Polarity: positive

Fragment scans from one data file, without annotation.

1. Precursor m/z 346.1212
mz,intensity
55.0551,3
72.0814,78
74.0606,2
84.0452,6
86.0970,100
87.1006,3
102.0554,3
102.1285,3
120.0817,30
129.1034,12
136.0766,5
164.9867,6
229.1558,3

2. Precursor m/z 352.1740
mz,intensity
55.0551,4
72.0814,100
73.0849,2
89.0604,13
102.1285,4
131.0819,20
133.0864,9
164.9867,7
229.1558,4

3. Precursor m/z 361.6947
mz,intensity
55.0551,3
72.0814,78
74.0606,2
84.0452,6
86.0970,100
87.1006,3
102.0554,3
102.1285,3
110.0721,4
120.0817,30
129.1034,12
131.0819,16
133.0864,7
136.0766,5
164.9867,6
229.1558,3

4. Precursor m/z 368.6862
mz,intensity
57.0707,38
131.0819,100
164.9867,35
229.1558,19
283.2639,9

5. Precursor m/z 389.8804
mz,intensity
55.0553,2
72.0813,65
74.0607,2
84.0452,5
86.0605,2
86.0970,100
87.1003,3
89.0603,11
102.0555,2
102.1284,3
110.0720,4
114.0550,4
120.0816,27
129.1035,11
131.0820,39
133.0865,6
136.0767,5
166.0874,2
218.1139,6
229.1556,3

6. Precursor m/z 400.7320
mz,intensity
70.0656,100
71.0693,3
86.0605,4
114.0550,6
116.0714,7
131.0820,66
132.0945,2
136.0767,9
218.1139,10
229.1556,5
283.2644,3

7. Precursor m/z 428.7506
mz,intensity
72.0814,78
74.0606,2
84.0452,6
86.0970,100
87.1006,3
89.0604,10
102.0554,3
102.1285,3
110.0721,4
120.0817,30
129.1034,12
133.0864,7
136.0766,5
229.1558,3

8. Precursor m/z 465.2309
mz,intensity
102.1285,55
110.0721,73
112.0863,9
136.0766,94
164.9867,100

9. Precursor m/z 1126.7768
mz,intensity
90.9770,100
106.9513,10
158.9652,33
174.9391,2
226.9533,68
242.9272,9
362.9290,5
430.9182,4

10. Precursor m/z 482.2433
mz,intensity
55.0551,4
70.0657,76
72.0814,100
73.0849,2
84.0452,8
84.0816,32
110.0721,5
120.0817,38
129.1034,16
164.9867,7
229.1558,4

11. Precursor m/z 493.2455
mz,intensity
114.0550,9
131.0820,100
133.0865,15
136.0767,14
218.1139,15
229.1556,7
283.2644,5

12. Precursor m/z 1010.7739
mz,intensity
57.0709,6
70.0657,64
74.0608,3
84.0450,4
84.0815,26
84.9604,58
86.0606,7
86.0971,100
89.0603,11
102.0556,2
102.1283,4
110.0718,4
114.0551,7
116.0714,4
120.0817,25
129.1035,11
131.0821,50
132.0887,2
133.0866,7
136.0766,5
218.1147,11
229.1557,3

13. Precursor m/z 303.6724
mz,intensity
74.0608,3
86.0606,4
86.0971,100
87.1001,3
89.0603,11
102.0556,2
102.1283,4
110.0718,4
114.0551,7
120.0817,25
129.1035,11
131.0821,50
132.0887,2
133.0866,7
136.0766,5
218.1147,11
229.1557,3

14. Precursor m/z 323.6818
mz,intensity
57.0709,10
60.0457,2
70.0657,100
71.0693,3
84.0815,41
86.0606,6
89.0603,17
102.1283,5
114.0551,11
116.0714,6
131.0821,78
132.0887,4
133.0866,10
136.0766,8
143.1182,2
166.0882,2
218.1147,17
229.1557,5
283.2654,3

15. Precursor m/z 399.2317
mz,intensity
57.0709,10
70.0657,100
71.0693,3
84.0450,6
84.0815,41
116.0714,6
143.1182,2
283.2654,3

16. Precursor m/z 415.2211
mz,intensity
72.0814,100
89.0603,20
102.1283,6
114.0551,12
131.0821,88
132.0887,4
133.0866,11
136.0766,9
218.1147,19
229.1557,6
283.2654,3
332.1588,2

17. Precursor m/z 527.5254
mz,intensity
74.0608,3
84.0815,26
86.0606,4
86.0971,100
87.1001,3
89.0603,11
102.0556,2
102.1283,4
110.0718,4
114.0551,7
129.1035,11
131.0821,50
132.0887,2
133.0866,7
136.0766,5
218.1147,11
229.1557,3

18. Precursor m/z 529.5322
mz,intensity
72.0814,57
74.0608,3
86.0606,4
86.0971,100
87.1001,3
89.0603,11
102.0556,2
102.1283,4
110.0718,4
114.0551,7
120.0817,25
129.1035,11
131.0821,50
132.0887,2
133.0866,7
136.0766,5
218.1147,11
229.1557,3

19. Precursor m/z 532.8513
mz,intensity
72.0814,57
74.0608,3
84.0450,4
84.0815,26
84.9604,58
86.0606,4
86.0971,100
87.1001,3
89.0603,11
102.0556,2
102.1283,4
110.0718,4
114.0551,7
116.0714,4
120.0817,25
129.1035,11
131.0821,50
132.0887,2
133.0866,7
136.0766,5
218.1147,11
229.1557,3

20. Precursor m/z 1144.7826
mz,intensity
90.9770,100
106.9513,10
158.9652,33
174.9391,2
226.9533,68
242.9272,9
362.9290,5
430.9182,4

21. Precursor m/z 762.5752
mz,intensity
72.0814,57
74.0608,3
84.0450,4
86.0606,4
86.0971,100
87.1001,3
102.0556,2
102.1283,4
110.0718,4
114.0551,7
120.0817,25
129.1035,11
131.0821,50
132.0887,2
133.0866,7
136.0766,5
218.1147,11
229.1557,3

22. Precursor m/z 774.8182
mz,intensity
70.0657,64
74.0608,3
84.0815,26
84.9604,58
86.0606,4
86.0971,100
87.1001,3
89.0603,11
102.0556,2
102.1283,4
110.0718,4
114.0551,7
116.0714,4
129.1035,11
131.0821,50
132.0887,2
133.0866,7
136.0766,5
218.1147,11
229.1557,3

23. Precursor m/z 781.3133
mz,intensity
74.0608,3
84.0450,4
84.0815,26
86.0606,7
86.0971,100
89.0603,11
102.0556,2
102.1283,4
110.0718,4
114.0551,7
116.0714,4
129.1035,11
131.0821,50
132.0887,2
133.0866,7
136.0766,5
218.1147,11
229.1557,3
743.8484,7
744.3517,4
752.8450,3
755.8502,3
763.8449,60
764.3458,38
771.8326,9
772.3333,5

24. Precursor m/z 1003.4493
mz,intensity
57.0708,8
70.0657,73
74.0609,3
84.0447,4
84.0816,28
84.9604,59
86.0605,7
86.0971,100
89.0604,11
102.0559,2
102.1284,3
110.0719,4
114.0552,9
116.0715,4
120.0820,22
129.1034,11
131.0821,49
132.0893,3
133.0867,6
136.0767,5
218.1151,11
229.1557,3

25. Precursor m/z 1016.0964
mz,intensity
57.0708,8
70.0657,73
71.0689,2
74.0609,3
84.0816,28
84.9604,59
86.0605,4
86.0971,100
87.1001,3
89.0604,11
102.0559,2
102.1284,3
110.0719,4
114.0552,9
116.0715,4
129.1034,11
131.0821,49
132.0893,3
133.0867,6
136.0767,5
218.1151,11
229.1557,3

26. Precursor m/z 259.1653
mz,intensity
72.0815,48
74.0609,3
84.0447,4
84.0816,28
86.0605,4
86.0971,100
87.1001,3
89.0604,11
102.0559,2
102.1284,3
110.0719,4
114.0552,9
120.0820,22
129.1034,11
131.0821,49
132.0893,3
133.0867,6
136.0767,5
218.1151,11
229.1557,3

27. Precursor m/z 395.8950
mz,intensity
74.0609,3
84.0816,28
86.0605,4
86.0971,100
87.1001,3
89.0604,11
102.0559,2
102.1284,3
110.0719,4
114.0552,9
116.0715,4
129.1034,11
131.0821,49
132.0893,3
133.0867,6
136.0767,5
218.1151,11
229.1557,3

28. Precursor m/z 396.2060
mz,intensity
55.0549,2
70.0657,100
71.0689,3
72.0815,66
102.0559,3
110.0719,6
114.0552,12
120.0820,30
129.1034,15
131.0821,66
132.0893,3
166.0880,2
218.1151,15
229.1557,4

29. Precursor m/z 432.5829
mz,intensity
70.0657,73
71.0689,2
74.0609,3
84.0816,28
84.9604,59
86.0605,4
86.0971,100
87.1001,3
89.0604,11
102.0559,2
102.1284,3
110.0719,4
114.0552,9
116.0715,4
129.1034,11
131.0821,49
132.0893,3
133.0867,6
136.0767,5
218.1151,11
229.1557,3

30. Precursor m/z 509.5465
mz,intensity
70.0657,100
71.0689,3
74.0609,4
86.0605,5
89.0604,15
102.0559,3
102.1284,4
110.0719,6
114.0552,12
120.0820,30
129.1034,15
131.0821,66
132.0893,3
133.0867,8
136.0767,7
166.0880,2
218.1151,15
229.1557,4

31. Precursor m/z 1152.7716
mz,intensity
90.9770,100
106.9513,10
158.9652,33
174.9391,2
226.9533,68
242.9272,9
362.9290,5
430.9182,4

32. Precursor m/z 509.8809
mz,intensity
70.0657,100
71.0689,3
74.0609,4
86.0605,5
89.0604,15
102.0559,3
102.1284,4
110.0719,6
114.0552,12
129.1034,15
131.0821,66
132.0893,3
133.0867,8
136.0767,7
166.0880,2
218.1151,15
229.1557,4

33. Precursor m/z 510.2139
mz,intensity
70.0657,100
71.0689,3
102.1284,4
114.0552,12
131.0821,66
132.0893,3
133.0867,8
136.0767,7
166.0880,2
218.1151,15
229.1557,4

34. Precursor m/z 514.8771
mz,intensity
70.0657,100
71.0689,3
84.0816,39
86.0605,5
102.0559,3
110.0719,6
114.0552,12
120.0820,30
129.1034,15
131.0821,66
166.0880,2
218.1151,15
229.1557,4

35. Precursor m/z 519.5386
mz,intensity
72.0815,48
74.0609,3
84.0447,4
86.0605,4
86.0971,100
87.1001,3
102.0559,2
102.1284,3
110.0719,4
114.0552,9
120.0820,22
131.0821,49
132.0893,3
136.0767,5
218.1151,11
229.1557,3

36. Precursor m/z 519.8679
mz,intensity
57.0708,8
72.0815,48
74.0609,3
84.0447,4
84.0816,28
84.9604,59
86.0605,4
86.0971,100
87.1001,3
89.0604,11
102.0559,2
102.1284,3
110.0719,4
114.0552,9
116.0715,4
120.0820,22
129.1034,11
131.0821,49
132.0893,3
133.0867,6
136.0767,5
218.1151,11
229.1557,3

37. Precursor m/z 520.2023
mz,intensity
70.0657,100
71.0689,3
72.0815,66
102.0559,3
102.1284,4
110.0719,6
114.0552,12
120.0820,30
129.1034,15
131.0821,66
132.0893,3
133.0867,8
166.0880,2
218.1151,15
229.1557,4

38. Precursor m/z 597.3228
mz,intensity
57.0708,10
70.0657,100
71.0689,3
89.0604,15
114.0552,12
116.0715,5
131.0821,66
136.0767,7
218.1151,15
229.1557,4

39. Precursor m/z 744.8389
mz,intensity
70.0657,100
71.0689,3
74.0609,4
89.0604,15
102.0559,3
102.1284,4
110.0719,6
114.0552,12
120.0820,30
131.0821,66
132.0893,3
133.0867,8
136.0767,7
166.0880,2
218.1151,15
229.1557,4

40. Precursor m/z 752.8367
mz,intensity
70.0657,100
71.0689,3
84.0816,39
102.0559,3
110.0719,6
114.0552,12
120.0820,30
129.1034,15
131.0821,66
218.1151,15
229.1557,4
